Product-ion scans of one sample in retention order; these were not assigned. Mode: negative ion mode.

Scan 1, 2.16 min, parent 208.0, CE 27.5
ms2 = {119.0: 4, 120.0: 18, 121.1: 8, 144.9: 4, 146.0: 7, 164.0: 100, 190.0: 7}

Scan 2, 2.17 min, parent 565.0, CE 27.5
ms2 = {356.2: 100}

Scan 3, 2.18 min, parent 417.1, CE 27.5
ms2 = {207.2: 12, 208.0: 100}

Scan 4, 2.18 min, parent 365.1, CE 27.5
ms2 = {203.0: 19, 275.0: 100, 305.1: 8, 317.1: 31, 347.1: 5}

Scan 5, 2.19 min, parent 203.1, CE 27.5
ms2 = {116.0: 32, 142.1: 13, 158.0: 19, 159.0: 100, 160.1: 5, 186.1: 30}

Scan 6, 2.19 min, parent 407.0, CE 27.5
ms2 = {203.2: 100}

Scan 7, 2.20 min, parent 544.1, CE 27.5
ms2 = {203.1: 100}

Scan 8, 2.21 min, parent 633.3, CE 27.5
ms2 = {429.1: 100, 430.1: 20}

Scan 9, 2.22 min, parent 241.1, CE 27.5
ms2 = {197.2: 100, 198.1: 5}

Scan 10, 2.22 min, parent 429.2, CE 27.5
ms2 = {203.0: 26, 225.1: 100, 226.1: 12, 298.1: 32, 299.0: 8, 400.1: 11, 401.2: 5}

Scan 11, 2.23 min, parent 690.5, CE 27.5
ms2 = {289.2: 7, 297.2: 15, 324.0: 21, 331.6: 17, 332.3: 33, 333.3: 29, 356.0: 19, 359.2: 7, 436.3: 8, 465.1: 20, 467.3: 8, 480.4: 20, 485.2: 21, 486.2: 100, 487.2: 46, 520.2: 11, 571.4: 8, 573.0: 10, 574.0: 7, 586.6: 21, 588.8: 16, 592.2: 7, 601.1: 10, 604.6: 22, 609.8: 13, 623.6: 7, 630.4: 18, 632.3: 22, 645.2: 28, 646.3: 25, 647.1: 21, 659.1: 12, 671.2: 30, 672.2: 51, 673.1: 28, 680.8: 23}

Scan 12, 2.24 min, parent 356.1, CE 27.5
ms2 = {194.1: 100}

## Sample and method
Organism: Rattus norvegicus
MS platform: Thermo Q Exactive Orbitrap
Method: negative mode, reversed phase C18-PFP
Material: brain tissue
Sample: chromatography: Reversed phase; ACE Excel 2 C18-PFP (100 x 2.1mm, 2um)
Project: Cocaine administration and withdrawal
Accession: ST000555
